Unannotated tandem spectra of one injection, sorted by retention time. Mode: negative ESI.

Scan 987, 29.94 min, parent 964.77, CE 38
281.29 999
282.36 113
343.09 127
375.37 151
682.73 274
700.58 497
701.70 258
728.45 118
895.67 109
896.41 183

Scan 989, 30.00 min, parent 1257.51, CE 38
1163.67 89
1185.50 25
1199.54 86
1221.42 999

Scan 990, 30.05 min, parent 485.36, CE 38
211.16 252
212.11 435
280.87 240
289.21 294
348.84 970
358.76 318
387.12 338
409.25 845
416.69 865
485.23 999

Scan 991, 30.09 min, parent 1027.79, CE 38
966.69 999
967.72 525

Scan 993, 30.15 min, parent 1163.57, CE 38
803.52 33
821.47 243
822.50 60
839.46 189
840.56 45
983.51 999
984.54 288
1001.50 638
1002.55 212
1145.45 15

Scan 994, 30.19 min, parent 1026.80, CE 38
966.67 999
967.81 15

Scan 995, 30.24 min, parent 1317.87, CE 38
389.18 342
589.43 197
617.44 704
643.46 664
753.40 219
779.34 231
1163.49 729
1199.55 999
1201.46 732
1281.23 359

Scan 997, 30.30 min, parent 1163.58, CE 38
803.45 50
821.44 242
822.53 60
839.49 167
840.61 38
909.59 20
983.52 999
984.64 275
1001.53 584
1002.65 170

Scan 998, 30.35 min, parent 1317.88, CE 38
389.28 371
589.36 360
617.45 901
643.36 804
671.30 293
779.47 270
1163.60 999
1199.42 910
1201.48 995
1281.29 524

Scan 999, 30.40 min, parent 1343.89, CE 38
389.29 216
407.31 120
615.44 51
643.38 999
671.34 62
699.51 108
776.82 27
779.48 410
803.64 32
1089.08 27

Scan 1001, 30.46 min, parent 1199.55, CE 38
1163.55 999

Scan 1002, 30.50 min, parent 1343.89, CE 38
389.30 210
407.29 132
615.36 53
643.43 999
671.35 65
699.50 95
776.55 19
779.46 338
802.58 18
1089.80 35

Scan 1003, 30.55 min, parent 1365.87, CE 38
389.28 28
547.29 18
565.33 65
773.49 59
801.44 999
802.45 50
829.43 72
835.47 25
1111.51 56
1129.61 130

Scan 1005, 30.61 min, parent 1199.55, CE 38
1163.53 999

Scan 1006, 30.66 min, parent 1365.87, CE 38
389.34 33
565.28 53
773.41 73
801.42 999
802.49 49
829.54 88
835.37 22
1089.54 26
1111.77 37
1129.59 146

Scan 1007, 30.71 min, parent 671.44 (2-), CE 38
253.22 999
254.28 108
281.28 78
389.22 254
390.26 42
553.36 255
553.98 87
853.36 41
1089.54 424
1090.66 197

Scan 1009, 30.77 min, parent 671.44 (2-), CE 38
253.25 999
254.27 90
281.22 80
389.22 274
390.26 39
553.52 349
602.66 52
853.41 42
1089.55 419
1090.56 174

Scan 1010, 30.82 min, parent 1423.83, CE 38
801.40 39
859.39 21
1365.15 51
1365.80 999
1366.84 15

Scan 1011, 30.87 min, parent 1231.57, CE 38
1163.52 596
1185.50 999

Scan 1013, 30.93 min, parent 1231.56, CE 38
1162.96 67
1163.59 609
1182.01 13
1185.49 999

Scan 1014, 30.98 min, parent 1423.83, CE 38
801.45 49
829.69 10
859.21 11
1365.73 999

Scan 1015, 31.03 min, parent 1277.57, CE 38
1074.95 441
1097.84 578
1208.32 699
1231.94 765
1241.27 581
1257.12 999
1262.89 836

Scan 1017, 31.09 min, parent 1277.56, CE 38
683.31 619
951.82 624
1098.47 880
1160.91 834
1177.10 580
1189.91 912
1232.38 999
1256.61 528

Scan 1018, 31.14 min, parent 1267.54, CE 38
506.85 408
630.25 401
966.89 538
1034.76 539
1041.74 427
1163.83 999
1164.49 924
1198.81 517
1199.46 561
1203.00 445

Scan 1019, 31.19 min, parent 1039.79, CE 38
417.42 221
419.24 142
757.56 136
775.68 113
776.58 75
970.53 96
1001.48 201
1002.71 493
1003.62 999
1004.66 128

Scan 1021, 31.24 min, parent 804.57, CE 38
281.32 37
668.23 17
678.37 19
736.35 36
744.51 999
745.29 23

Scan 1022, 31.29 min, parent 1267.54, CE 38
1163.59 999
1187.55 182

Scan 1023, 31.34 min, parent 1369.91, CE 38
389.32 232
643.40 999
669.42 870
671.36 230
725.21 89
779.46 211
803.62 102
805.00 326
805.79 143
1301.14 82

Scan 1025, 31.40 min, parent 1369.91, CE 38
389.37 420
407.25 208
641.53 84
643.46 808
669.43 999
671.48 122
779.39 245
804.78 201
805.48 153
831.64 119

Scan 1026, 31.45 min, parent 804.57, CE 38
281.26 32
560.63 15
562.72 12
668.39 23
688.54 12
735.89 18
736.63 32
743.89 50
744.52 999

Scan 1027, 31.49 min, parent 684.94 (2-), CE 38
253.25 999
279.26 337
389.26 269
548.65 425
558.77 173
566.53 287
616.71 299
1089.64 158
1115.54 324
1116.63 154

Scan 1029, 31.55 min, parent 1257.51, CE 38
1163.62 99
1185.69 28
1199.45 80
1221.49 999

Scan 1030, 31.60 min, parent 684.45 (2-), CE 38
253.19 999
279.25 391
281.30 248
389.21 219
548.63 396
553.65 227
558.56 357
566.54 355
616.14 259
616.76 456

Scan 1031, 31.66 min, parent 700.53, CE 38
253.37 150
281.27 999
418.49 38
435.65 49
436.40 188
464.42 44
564.74 86
574.66 59
632.32 43
632.93 70

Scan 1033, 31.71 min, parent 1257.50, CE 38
1163.54 153
1185.55 23
1199.49 139
1220.94 121
1221.57 999

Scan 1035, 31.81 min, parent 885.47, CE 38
748.16 253
748.89 192
758.68 116
788.41 150
816.48 904
817.71 193
838.43 223
839.38 999
840.43 125
867.36 132

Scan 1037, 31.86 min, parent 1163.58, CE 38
803.45 45
821.47 231
822.52 65
839.49 173
840.60 59
909.52 17
983.52 999
984.55 266
1001.52 600
1002.60 214

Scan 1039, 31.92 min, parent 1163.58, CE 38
803.36 46
821.46 241
822.47 70
839.46 180
840.55 47
983.50 999
984.51 312
1001.52 606
1002.53 189
1145.42 15

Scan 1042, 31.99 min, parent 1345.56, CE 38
617.56 295
643.83 959
671.39 999
672.00 440
700.41 269
779.44 536
780.48 351
807.86 323
1261.02 877
1276.80 387

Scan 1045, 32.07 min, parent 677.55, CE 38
472.69 90
540.68 721
541.63 99
548.76 90
550.04 83
550.70 128
608.54 999
609.34 178
633.48 86
647.50 158

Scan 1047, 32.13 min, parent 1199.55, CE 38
1163.55 999

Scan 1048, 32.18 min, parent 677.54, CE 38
472.72 68
540.22 216
540.82 658
550.45 121
608.57 999
609.78 97
631.55 77
633.10 71
656.91 75
660.16 73

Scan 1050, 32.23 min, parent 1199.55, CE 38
1163.62 999

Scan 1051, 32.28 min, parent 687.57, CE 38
482.71 82
550.67 629
551.71 62
559.44 101
560.39 151
561.09 87
618.67 466
619.73 131
641.76 999
651.20 67

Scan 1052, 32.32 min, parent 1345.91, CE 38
389.31 310
407.24 176
417.39 145
617.44 880
643.48 176
670.85 112
671.49 999
753.40 266
779.38 77
807.50 336

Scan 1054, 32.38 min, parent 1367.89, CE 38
565.31 87
775.46 999
801.48 143
803.48 131
829.45 988
830.39 60
1103.61 95
1113.61 46
1131.76 97
1157.94 52

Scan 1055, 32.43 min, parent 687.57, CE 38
253.21 270
254.36 164
281.45 136
282.32 142
550.69 437
559.17 185
568.68 235
618.24 185
618.85 466
641.70 999

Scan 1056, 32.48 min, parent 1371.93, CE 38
389.30 247
407.29 175
643.45 845
671.41 999
776.41 86
777.41 135
779.58 213
807.47 277
830.55 113
831.56 99

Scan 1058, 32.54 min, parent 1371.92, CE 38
389.24 213
407.34 200
643.39 892
671.41 999
699.48 79
727.56 82
777.44 67
778.78 83
779.52 248
807.46 267

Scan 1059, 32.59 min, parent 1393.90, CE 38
565.26 87
801.43 935
802.56 38
829.47 999
830.54 46
1111.52 28
1117.60 32
1129.64 89
1139.61 68
1157.68 161

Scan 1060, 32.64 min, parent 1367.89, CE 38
389.26 39
565.34 72
775.41 966
801.45 205
803.46 201
829.48 999
1103.71 105
1113.60 50
1131.64 111
1157.62 83

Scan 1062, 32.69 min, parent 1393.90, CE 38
389.30 27
565.25 85
801.44 970
829.47 999
830.50 24
835.52 25
1117.62 33
1129.66 94
1139.59 76
1157.65 175

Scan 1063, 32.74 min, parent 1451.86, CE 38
801.42 31
829.56 35
859.38 11
887.34 13
1393.81 999

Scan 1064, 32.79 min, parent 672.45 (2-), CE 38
227.25 423
253.22 999
281.26 887
389.23 315
540.34 243
554.38 208
567.40 188
1063.64 304
1091.71 246
1117.58 273

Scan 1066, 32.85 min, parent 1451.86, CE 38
801.41 30
829.51 32
859.38 13
887.39 14
1393.81 999

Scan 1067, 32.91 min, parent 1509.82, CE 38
801.54 26
829.52 30
859.44 22
887.32 19
917.22 18
945.24 21
1163.39 50
1393.80 861
1451.19 239
1451.81 999

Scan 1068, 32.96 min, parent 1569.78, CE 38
1393.87 133
1394.84 81
1395.91 39
1451.68 776
1452.71 999
1453.78 705
1508.92 28
1509.54 233
1510.53 788
1511.58 733

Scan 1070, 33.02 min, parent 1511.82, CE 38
829.50 29
1163.37 34
1164.41 45
1165.32 35
1393.83 617
1394.86 695
1395.86 272
1451.61 350
1452.65 999
1453.67 742

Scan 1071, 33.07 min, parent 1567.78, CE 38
1393.98 109
1394.88 94
1395.89 50
1451.14 92
1451.74 679
1452.69 999
1453.67 807
1509.80 399
1510.66 705
1511.58 766

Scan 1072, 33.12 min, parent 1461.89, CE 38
1393.80 999

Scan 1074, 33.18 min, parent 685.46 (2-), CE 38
253.24 999
254.20 112
281.24 610
389.23 322
553.53 211
567.55 329
1089.64 228
1090.56 124
1117.63 347
1118.62 172

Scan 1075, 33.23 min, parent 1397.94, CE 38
643.41 372
669.38 999
671.49 944
697.60 388
802.42 383
803.49 473
805.46 299
807.47 353
830.61 383
831.54 397

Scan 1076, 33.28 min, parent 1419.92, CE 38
565.36 84
801.43 396
827.46 932
829.43 999
830.58 60
855.51 401
1155.66 101
1157.68 78
1165.60 57
1183.81 135

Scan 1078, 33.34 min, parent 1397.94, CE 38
407.23 165
643.43 343
669.39 945
671.42 999
697.41 414
803.49 210
805.58 348
807.56 263
830.64 182
831.51 169

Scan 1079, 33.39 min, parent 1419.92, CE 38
565.32 85
801.41 440
827.47 999
828.87 190
829.53 905
830.44 69
855.50 417
1155.65 109
1157.71 103
1183.69 159

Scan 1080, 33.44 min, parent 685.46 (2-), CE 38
253.25 999
281.28 572
389.27 271
548.65 130
553.51 232
567.57 341
616.75 133
1089.61 277
1117.59 470
1118.67 175

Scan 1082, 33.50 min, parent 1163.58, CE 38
803.43 53
821.45 245
822.49 73
839.48 159
840.52 44
909.52 24
983.53 999
984.53 296
1001.51 594
1002.62 194

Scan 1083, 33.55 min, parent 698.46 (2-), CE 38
253.23 999
279.34 587
281.27 736
389.22 433
562.74 199
566.53 221
567.50 225
1115.62 337
1117.66 233
1143.51 300

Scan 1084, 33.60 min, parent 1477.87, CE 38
827.36 11
829.48 25
1408.86 81
1409.79 23
1419.83 999
1420.99 20

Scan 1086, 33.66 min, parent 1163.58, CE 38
803.43 46
821.47 247
822.45 66
839.54 181
840.51 61
909.38 17
983.51 999
984.62 286
1001.54 650
1002.57 213

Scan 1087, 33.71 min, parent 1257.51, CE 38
1163.58 124
1185.49 26
1199.46 104
1221.43 999

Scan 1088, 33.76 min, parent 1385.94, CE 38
403.30 139
407.26 137
643.48 382
657.37 773
658.35 228
671.41 999
672.49 223
685.47 436
793.43 250
807.49 277

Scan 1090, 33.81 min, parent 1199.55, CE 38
1163.55 999

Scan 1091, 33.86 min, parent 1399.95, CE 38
389.32 31
407.40 75
417.29 78
643.55 35
671.40 999
699.57 43
727.50 72
805.50 23
807.35 281
1117.56 28

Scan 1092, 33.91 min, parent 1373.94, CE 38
389.22 160
417.31 305
617.43 327
643.40 143
644.81 168
645.55 846
671.47 999
699.45 420
781.41 318
807.41 292

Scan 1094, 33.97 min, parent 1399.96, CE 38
389.29 34
407.33 69
417.24 88
435.30 21
643.40 55
671.40 999
699.46 74
727.51 83
807.43 297
1117.75 25

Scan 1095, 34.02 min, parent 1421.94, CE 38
565.25 39
593.29 20
801.45 58
829.48 999
857.51 68
863.50 22
1139.59 29
1157.63 107
1167.64 29
1185.66 51

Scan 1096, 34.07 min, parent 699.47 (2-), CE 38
253.24 505
281.27 999
282.38 80
389.23 211
417.22 182
567.53 365
581.52 115
1117.66 440
1118.67 136
1145.63 152

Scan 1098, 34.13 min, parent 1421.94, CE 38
565.31 38
593.30 22
801.42 72
829.49 999
857.48 81
863.48 21
1139.59 28
1157.62 106
1167.80 27
1185.67 55

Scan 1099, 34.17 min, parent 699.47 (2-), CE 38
253.24 513
281.27 999
282.31 72
389.23 207
417.23 177
567.52 358
581.52 120
1117.61 484
1118.76 132
1145.63 150

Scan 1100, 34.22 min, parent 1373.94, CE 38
389.34 163
417.26 324
617.42 313
643.41 181
645.44 822
671.42 999
673.51 237
699.52 339
781.55 246
807.49 266

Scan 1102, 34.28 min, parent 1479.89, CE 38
829.49 51
887.32 20
1421.85 999

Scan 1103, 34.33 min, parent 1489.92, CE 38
1421.83 999

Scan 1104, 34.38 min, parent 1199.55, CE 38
1163.54 999

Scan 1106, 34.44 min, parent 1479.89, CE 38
829.50 58
887.30 24
1421.28 102
1421.89 999

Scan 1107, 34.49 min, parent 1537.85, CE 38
829.46 40
887.43 19
945.18 24
1163.45 26
1191.42 33
1237.27 13
1421.85 682
1479.65 999
1501.39 15

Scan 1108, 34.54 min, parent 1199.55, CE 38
1163.56 999

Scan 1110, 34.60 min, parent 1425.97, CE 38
417.24 205
671.41 999
697.41 930
699.45 220
807.49 298
829.72 281
830.56 605
831.49 890
832.51 495
833.47 317

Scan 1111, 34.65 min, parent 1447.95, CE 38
801.42 78
827.46 215
829.46 953
830.52 72
855.47 999
856.53 93
857.54 238
883.54 96
1183.61 150
1211.64 83

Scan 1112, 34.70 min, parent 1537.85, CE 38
829.45 73
1192.53 51
1421.34 80
1422.04 659
1422.96 641
1423.98 348
1479.15 84
1479.91 562
1480.74 999
1481.70 936

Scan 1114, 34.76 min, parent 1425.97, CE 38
669.38 309
671.40 971
697.50 999
699.44 274
807.56 263
829.64 219
830.54 400
831.47 469
832.45 338
833.44 292

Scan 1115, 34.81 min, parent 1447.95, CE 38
801.49 91
827.42 245
829.44 999
830.47 84
855.47 988
856.47 83
857.52 283
883.55 92
1183.67 165
1211.65 89

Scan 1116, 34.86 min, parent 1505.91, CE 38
829.46 26
855.49 33
887.40 12
913.28 13
1422.01 36
1437.89 45
1438.82 11
1447.87 999
1448.91 771
1449.90 14

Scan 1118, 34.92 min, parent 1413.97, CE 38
403.28 182
417.26 198
657.23 243
671.40 999
685.55 863
699.52 261
807.47 363
821.46 267
1355.06 179
1355.93 261

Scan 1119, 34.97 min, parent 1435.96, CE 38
593.36 66
815.46 165
829.47 950
830.56 134
843.50 999
844.53 104
857.62 211
1171.61 175
1185.72 71
1199.48 73

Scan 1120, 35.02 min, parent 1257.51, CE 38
1163.47 104
1185.54 22
1199.39 89
1221.42 999
1222.13 13

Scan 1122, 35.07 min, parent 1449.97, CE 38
417.34 46
565.26 36
593.29 69
829.49 956
830.45 43
857.47 999
858.56 33
1167.67 64
1185.70 201
1213.79 39

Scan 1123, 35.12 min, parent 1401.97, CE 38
417.25 375
435.36 136
645.57 359
671.43 999
672.60 266
673.50 809
699.46 548
781.36 152
807.37 314
809.53 290

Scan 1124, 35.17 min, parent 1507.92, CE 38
829.50 32
857.52 31
887.32 12
915.38 11
1449.85 999

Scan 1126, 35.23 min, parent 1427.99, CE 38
407.36 52
417.27 263
435.28 124
671.41 944
699.43 999
727.47 77
755.47 83
807.40 279
835.44 299
1145.59 70

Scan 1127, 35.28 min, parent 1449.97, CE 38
417.27 42
565.36 35
593.29 67
829.48 942
857.48 999
858.48 33
1145.63 34
1167.70 65
1185.72 205
1213.67 42

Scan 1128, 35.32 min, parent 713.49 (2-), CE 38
253.24 197
281.27 999
282.29 101
389.25 92
417.25 240
581.55 353
1145.00 45
1145.68 419
1146.68 172
1173.65 52

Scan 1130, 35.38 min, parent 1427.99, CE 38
407.33 47
417.23 258
435.38 129
671.42 919
699.44 999
727.53 73
755.49 89
807.44 268
835.44 304
1145.63 56

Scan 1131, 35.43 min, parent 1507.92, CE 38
829.50 32
857.51 34
887.30 11
915.45 11
1449.29 82
1449.90 999

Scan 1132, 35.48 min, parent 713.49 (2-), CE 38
253.22 219
281.27 999
282.30 110
389.23 91
417.26 245
581.55 367
1144.99 45
1145.67 409
1146.67 162
1173.61 74

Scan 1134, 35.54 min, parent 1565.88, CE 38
1191.39 46
1192.39 46
1449.34 78
1449.96 555
1450.95 760
1451.94 346
1507.11 37
1507.87 490
1508.79 999
1509.81 823

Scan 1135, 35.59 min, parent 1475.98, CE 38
593.31 93
829.49 955
855.49 916
856.88 201
857.55 891
858.58 95
883.48 999
1185.66 92
1193.59 116
1211.66 284

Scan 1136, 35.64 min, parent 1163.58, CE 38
803.50 43
821.50 226
822.47 71
839.49 172
840.53 40
909.31 20
983.51 999
984.54 315
1001.50 569
1002.54 199

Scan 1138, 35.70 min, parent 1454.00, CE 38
671.42 801
697.43 926
699.59 867
725.47 899
830.49 740
831.45 879
832.48 469
858.53 648
859.49 999
860.55 574

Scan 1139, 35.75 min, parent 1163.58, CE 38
803.49 39
821.44 235
822.56 71
839.49 187
840.59 34
909.55 18
983.52 999
984.54 275
1001.52 587
1002.65 184

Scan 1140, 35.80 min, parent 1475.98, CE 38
593.36 113
829.49 964
830.47 128
855.49 999
856.77 191
857.57 909
883.52 999
1185.67 87
1193.69 125
1211.67 280

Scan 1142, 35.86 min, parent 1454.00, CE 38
699.47 328
725.61 478
830.66 517
831.54 776
832.52 739
857.49 535
858.52 999
859.54 637
860.53 331
1394.90 352

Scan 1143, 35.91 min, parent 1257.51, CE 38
1163.09 17
1163.73 124
1185.47 25
1199.40 119
1220.77 56
1221.44 999

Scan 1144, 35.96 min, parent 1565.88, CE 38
1191.40 31
1193.37 37
1449.85 310
1450.90 351
1451.90 568
1507.25 60
1507.88 159
1508.75 547
1509.71 999
1531.60 25

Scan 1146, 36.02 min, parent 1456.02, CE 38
417.25 167
435.30 102
671.47 47
699.42 999
727.62 45
755.52 74
834.78 52
835.49 266
859.54 39
1173.70 43

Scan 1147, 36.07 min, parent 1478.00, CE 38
417.26 27
593.28 57
829.50 43
857.50 999
858.53 54
885.57 39
891.50 20
1173.72 21
1195.74 40
1213.74 123

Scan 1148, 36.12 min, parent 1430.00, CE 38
417.26 378
671.45 517
672.63 252
673.57 645
699.43 999
700.51 197
701.50 396
807.38 143
809.55 184
835.47 274

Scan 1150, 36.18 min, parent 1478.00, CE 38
417.26 24
593.30 59
829.49 36
857.49 999
858.54 47
885.55 38
891.46 24
1173.65 26
1195.64 49
1213.74 130

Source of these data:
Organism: Homo sapiens
Acquired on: Thermo LTQ XL
Study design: Lipidomics of phospholipids co-purified with the human LAT1-4F2hc amino acid transporter complex expressed in HEK cells. Untreated complex is compared with a progressively delipidated complex to tell which lipids bind most tightly.
Material: LAT1-4F2hc complex purified from HEK cells
Treatment: untreated
Genotype: wild type
Method: reversed phase C18, LC-MS/MS, Thermo LTQ XL
Sample: chromatography: Reversed phase; Thermo Acclaim PepMap 100 C18 (150 x 0.007 mm, 3um, 100A)
Data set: LAT1-4F2hc Lipidomics
Repository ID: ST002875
